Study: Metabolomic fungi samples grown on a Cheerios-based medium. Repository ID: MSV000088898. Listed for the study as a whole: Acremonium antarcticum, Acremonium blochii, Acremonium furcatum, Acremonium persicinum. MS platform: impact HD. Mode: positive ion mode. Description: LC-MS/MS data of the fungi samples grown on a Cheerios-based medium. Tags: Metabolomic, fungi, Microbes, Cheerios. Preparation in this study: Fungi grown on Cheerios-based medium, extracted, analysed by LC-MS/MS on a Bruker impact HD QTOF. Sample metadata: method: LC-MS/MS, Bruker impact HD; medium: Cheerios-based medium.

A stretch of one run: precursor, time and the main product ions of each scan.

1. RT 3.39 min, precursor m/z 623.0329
623.0318	100
558.0170	28
541.0083	10
540.0065	75
477.9879	30
475.9937	14
455.9875	10
415.9706	10
413.9756	12
393.9710	13

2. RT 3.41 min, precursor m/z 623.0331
623.0317	100
558.0176	25
541.0083	11
540.0059	80
477.9890	28
475.9926	13
455.9875	15
415.9718	9
413.9741	10
393.9676	15

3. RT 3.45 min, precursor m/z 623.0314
623.0318	100
558.0185	32
541.0072	10
540.0052	89
477.9891	34
475.9925	15
455.9856	13
413.9721	11
393.9728	12
331.9555	11

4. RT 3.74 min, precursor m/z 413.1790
312.0851	24
295.0795	14
294.0764	100
293.1064	6
266.0818	15
248.0695	14
223.0953	12
209.0776	14
123.0426	11
97.0646	8

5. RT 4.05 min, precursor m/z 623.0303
623.0316	100
558.0174	35
541.0087	10
540.0058	95
477.9881	30
475.9938	17
455.9879	20
413.9746	14
393.9727	17
351.9586	7

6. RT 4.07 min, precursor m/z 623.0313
623.0322	100
558.0172	24
540.0067	87
477.9882	24
475.9940	10
455.9867	14
415.9720	10
413.9775	11
393.9710	17
331.9533	9

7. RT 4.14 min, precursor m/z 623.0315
623.0321	100
558.0179	23
541.0095	9
540.0076	69
477.9894	27
475.9964	11
455.9884	16
413.9780	9
393.9710	12
331.9535	10

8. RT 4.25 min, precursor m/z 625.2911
625.2920	34
623.0320	29
622.0294	100
608.2839	6
607.2787	13
558.0173	5
540.0067	12
477.9883	5
455.9892	3
393.9725	4

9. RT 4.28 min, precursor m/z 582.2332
303.1219	14
285.1119	29
209.0771	6
208.0692	12
207.0650	100
196.0677	11
195.0651	97
177.0541	9
159.0438	13
123.0806	8

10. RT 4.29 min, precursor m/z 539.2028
260.0926	26
240.1010	26
223.0942	11
222.0918	57
219.0842	14
218.0807	100
201.0553	17
200.0711	10
190.0861	27
121.0641	30

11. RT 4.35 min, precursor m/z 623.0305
623.0319	100
558.0146	27
540.0075	80
477.9892	27
475.9926	17
455.9882	16
415.9716	10
413.9741	11
393.9698	12
289.9439	9

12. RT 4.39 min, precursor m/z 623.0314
623.0322	100
558.0166	19
541.0078	10
540.0050	75
477.9871	23
475.9881	13
455.9863	13
415.9724	12
393.9685	16
331.9538	11

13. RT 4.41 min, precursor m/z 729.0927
417.1558	11
399.1452	15
301.1016	5
300.0974	27
284.1023	5
282.0874	10
233.1067	15
232.1000	12
186.0585	8
185.0553	100

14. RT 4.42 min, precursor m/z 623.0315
623.0313	94
558.0166	26
541.0095	13
540.0045	100
477.9894	29
475.9909	18
455.9903	13
415.9732	12
393.9701	19
331.9550	11

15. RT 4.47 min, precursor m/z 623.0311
623.0317	100
558.0145	24
541.0076	10
540.0056	82
477.9900	38
475.9943	18
455.9907	21
413.9761	11
393.9690	16
331.9564	10

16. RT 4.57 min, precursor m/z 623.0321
623.0335	100
558.0177	27
541.0090	9
540.0060	88
477.9881	31
475.9961	16
455.9886	17
415.9721	12
413.9782	12
393.9683	18

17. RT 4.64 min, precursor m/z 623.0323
623.0328	100
558.0159	21
541.0089	9
540.0061	87
477.9879	43
475.9931	14
455.9839	13
415.9710	9
413.9768	13
393.9703	17

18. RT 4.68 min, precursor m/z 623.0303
623.0321	100
558.0157	26
540.0051	73
477.9882	30
475.9915	16
455.9869	10
413.9795	12
393.9736	14
351.9608	8
331.9509	7

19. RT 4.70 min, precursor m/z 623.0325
623.0341	100
558.0150	24
541.0062	9
540.0070	79
477.9897	30
475.9915	14
455.9848	16
413.9778	13
393.9711	20
331.9522	11

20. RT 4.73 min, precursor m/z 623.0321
623.0310	100
558.0152	35
541.0049	10
540.0069	78
477.9881	30
475.9955	17
455.9872	12
415.9742	10
393.9720	18
331.9541	11

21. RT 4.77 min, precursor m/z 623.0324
623.0317	100
558.0173	24
541.0073	11
540.0048	83
477.9879	29
475.9902	17
455.9891	14
415.9693	15
413.9784	11
393.9706	16

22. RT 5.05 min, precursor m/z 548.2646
471.2390	21
470.2366	100
281.0663	14
280.0608	23
265.1031	12
195.0989	17
163.1106	19
123.0800	25
123.0414	21
97.0637	11

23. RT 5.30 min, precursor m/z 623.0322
623.0331	100
558.0158	29
541.0105	12
540.0068	78
477.9897	33
475.9962	10
455.9909	12
415.9677	10
413.9742	10
393.9718	18

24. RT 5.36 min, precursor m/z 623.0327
623.0319	100
558.0139	24
540.0044	74
477.9884	28
475.9901	16
455.9892	13
415.9754	10
413.9746	13
393.9705	21
331.9504	11

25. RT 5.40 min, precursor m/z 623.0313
623.0329	100
558.0145	32
541.0131	10
540.0049	80
477.9894	31
475.9941	18
455.9857	15
415.9716	11
413.9760	11
393.9686	12

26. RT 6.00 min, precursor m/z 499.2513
295.1533	70
237.1106	71
209.0777	61
195.1004	42
181.0824	100
137.0572	52
123.1154	36
123.0799	65
123.0418	70
97.0637	40

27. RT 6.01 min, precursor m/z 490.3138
490.3161	100
488.3710	14
488.2986	27
487.3654	16
431.3552	8
193.0846	5
137.0571	7
123.0413	8
113.0590	5
97.0636	5

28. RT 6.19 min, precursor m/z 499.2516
497.2387	43
267.1215	40
237.1104	79
223.0954	36
181.0831	76
139.0738	38
137.0571	74
123.0788	65
123.0415	100
121.0626	53

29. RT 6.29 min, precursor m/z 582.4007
322.1294	57
304.1184	40
294.1333	32
276.1232	75
248.1284	24
233.1358	15
232.1333	100
230.1174	79
204.1381	27
169.0494	21

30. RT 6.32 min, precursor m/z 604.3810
604.3809	67
602.3666	100
548.3192	5
547.3071	4
546.3021	11
329.1550	3
255.1180	2
181.0834	2

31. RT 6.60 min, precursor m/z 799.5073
799.5085	100
664.4107	6
663.4079	13
489.3009	9
488.2984	35
408.2422	12
407.2407	55
209.0783	7
137.0551	7
123.0413	10

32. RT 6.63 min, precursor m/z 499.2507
295.1505	42
267.1181	46
255.1204	74
237.1091	47
209.0795	51
195.0978	78
193.0843	43
181.0822	100
137.0570	61
123.0410	69

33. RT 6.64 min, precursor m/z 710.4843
394.1497	32
386.1961	50
376.1386	96
358.1279	33
348.1440	59
330.1338	100
312.1230	30
302.1390	81
286.1433	56
284.1274	76

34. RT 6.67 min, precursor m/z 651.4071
651.4072	100
649.3915	36
595.3430	5
593.3287	4
313.1635	4
295.1501	4
279.1562	4
223.0944	3
181.0829	3
123.0398	4

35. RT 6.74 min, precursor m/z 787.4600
787.4614	100
255.1202	4
237.1104	6
221.1159	4
209.0755	6
199.1313	4
195.0991	7
184.0724	6
137.0576	5
123.0413	9

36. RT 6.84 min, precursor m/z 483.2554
481.2856	100
351.1802	22
237.1103	36
209.0786	25
181.0820	41
179.1062	22
165.0516	21
137.0569	23
123.0405	39
122.0961	41

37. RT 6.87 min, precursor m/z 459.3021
457.3508	100
347.1771	74
291.1153	94
255.1206	33
235.0522	45
197.0772	29
183.0620	32
137.0567	29
123.0406	46
122.0966	18

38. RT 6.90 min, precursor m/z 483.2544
481.2462	50
295.1521	45
253.1068	43
237.1099	75
209.0780	43
195.0982	54
181.0823	57
137.0574	65
123.0408	100
122.0966	93

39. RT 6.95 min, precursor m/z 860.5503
860.5494	100
858.5342	11
805.4954	1
804.4853	3
255.1219	1
253.1032	1
237.1078	1
197.0773	1
137.0570	1
123.0425	1

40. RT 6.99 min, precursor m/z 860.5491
860.5495	100
858.5346	55
471.2220	5
455.2225	6
255.1221	6
253.1020	6
209.0758	7
195.0991	5
137.0575	8
123.0413	16

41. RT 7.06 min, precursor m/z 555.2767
295.1506	39
295.1136	31
237.1090	50
223.0929	31
209.0778	48
195.0995	31
181.0819	32
137.0555	44
123.0787	33
123.0412	100

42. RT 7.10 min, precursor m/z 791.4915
791.4917	100
736.4320	2
735.4270	5
401.1783	1
255.1204	1
209.0780	1
197.0780	1
195.0975	1
181.0837	1
123.0415	2

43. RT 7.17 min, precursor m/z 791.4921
791.4937	100
735.4318	5
427.2336	3
387.2009	4
385.1831	3
255.1197	6
193.0829	4
181.0833	5
179.1039	5
123.0409	3

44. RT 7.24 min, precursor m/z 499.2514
295.1505	46
267.1207	51
255.1186	54
237.1100	55
209.0791	41
197.0768	42
193.0832	47
181.0829	79
123.0413	100
121.0616	42

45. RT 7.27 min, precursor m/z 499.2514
255.1198	44
237.1099	52
223.0947	36
197.0771	46
195.1000	39
193.0833	35
181.0833	94
137.0582	48
123.0413	100
122.0966	48

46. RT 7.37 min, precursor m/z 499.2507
295.1535	63
255.1195	65
253.1031	50
251.1254	50
237.1104	81
209.0773	54
197.0793	47
181.0820	100
123.0415	100
121.0629	44

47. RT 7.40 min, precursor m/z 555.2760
267.1198	45
255.1203	52
251.1251	34
237.1099	54
195.0999	44
181.0840	86
179.1034	34
137.0565	44
123.0417	100
122.0952	72

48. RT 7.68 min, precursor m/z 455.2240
455.2301	51
267.1194	59
255.1202	57
237.1085	58
209.0769	100
197.0785	66
181.0844	60
137.0579	64
123.0396	63
122.0971	61

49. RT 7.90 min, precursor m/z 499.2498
499.2485	40
295.1532	46
255.1203	59
237.1092	73
209.0785	31
195.0983	29
183.0606	30
181.0840	88
137.0576	29
123.0410	100

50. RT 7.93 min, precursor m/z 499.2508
295.1519	47
255.1183	82
253.1048	52
237.1092	52
209.0787	68
195.0976	66
193.0843	51
181.0827	96
179.1051	50
123.0426	100

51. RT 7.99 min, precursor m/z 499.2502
295.1505	36
255.1213	38
253.1042	32
237.1080	49
223.0924	36
209.0762	32
181.0824	67
137.0565	57
123.0420	100
121.0619	30

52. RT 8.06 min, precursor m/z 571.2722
329.1566	82
311.1463	50
255.1206	100
237.1088	65
209.0794	74
197.0759	49
181.0825	89
137.0570	52
123.0419	99
122.0943	67

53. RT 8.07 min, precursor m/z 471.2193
469.2405	100
267.1187	66
255.1202	56
223.0936	53
209.0762	96
197.0784	58
181.0814	67
179.1039	48
179.0648	44
123.0413	48

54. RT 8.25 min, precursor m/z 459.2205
457.3491	100
329.1542	10
269.1355	22
255.1190	20
197.0766	11
193.0826	12
181.0821	21
137.0559	13
123.0418	31
122.0952	11

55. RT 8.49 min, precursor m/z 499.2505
295.1530	52
255.1220	59
253.1073	53
237.1116	72
209.0779	50
197.0781	53
195.0984	66
181.0836	89
137.0567	55
123.0429	100

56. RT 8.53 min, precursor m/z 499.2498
499.2555	30
255.1218	66
237.1096	41
209.0784	34
197.0804	32
195.0992	35
181.0836	50
137.0573	38
123.0411	100
122.0962	34

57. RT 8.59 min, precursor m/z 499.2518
295.1534	42
255.1227	71
251.1262	57
237.1112	72
235.1340	43
209.0784	100
197.0780	56
181.0839	80
137.0571	64
123.0404	97

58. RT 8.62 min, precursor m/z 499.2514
499.2495	34
295.1510	41
255.1196	45
253.1040	51
237.1106	59
209.0784	34
197.0794	40
181.0838	73
137.0579	57
123.0412	100

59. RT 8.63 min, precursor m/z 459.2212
457.3506	100
269.1381	17
267.1211	11
255.1197	28
237.1080	12
197.0773	14
183.0636	14
181.0849	22
137.0576	19
123.0418	24

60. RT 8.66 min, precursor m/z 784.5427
425.2133	13
385.1804	10
267.1196	10
237.1095	12
197.0767	10
195.0992	12
181.0825	14
137.0566	11
123.0416	20
122.0957	100

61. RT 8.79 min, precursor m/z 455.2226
267.1217	30
251.0878	26
237.1095	44
209.0767	100
197.0773	28
183.0631	38
181.0821	71
179.1028	27
137.0556	50
123.0410	89

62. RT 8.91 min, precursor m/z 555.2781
552.6341	37
253.1043	43
237.1101	56
209.0784	47
195.0984	60
181.0836	68
179.0668	49
137.0571	38
123.0418	100
122.0964	37

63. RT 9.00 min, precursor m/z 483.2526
295.1544	46
255.1185	42
251.1255	41
237.1095	70
209.0790	59
195.0979	40
181.0819	70
137.0547	38
123.0414	100
122.0943	56

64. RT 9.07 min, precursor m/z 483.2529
295.1544	50
267.1223	52
237.1076	96
223.0941	61
195.0981	64
181.0829	100
179.0656	58
137.0567	49
123.0406	93
122.0958	54

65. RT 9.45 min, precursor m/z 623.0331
623.0302	100
558.0177	24
541.0081	12
540.0054	74
477.9892	32
475.9941	15
455.9893	15
413.9776	12
393.9686	17
331.9496	10

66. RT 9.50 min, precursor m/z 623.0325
623.0320	98
558.0152	28
541.0106	14
540.0065	100
477.9895	34
475.9939	16
455.9888	19
415.9715	10
413.9770	15
393.9726	12

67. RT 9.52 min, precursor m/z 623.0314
623.0320	100
558.0147	33
541.0110	10
540.0051	89
477.9918	24
475.9934	18
455.9879	20
415.9723	12
413.9780	9
393.9716	18

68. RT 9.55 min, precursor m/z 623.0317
623.0323	100
558.0186	21
541.0098	10
540.0060	69
477.9904	25
475.9929	12
455.9873	14
413.9782	11
393.9708	16
331.9545	9
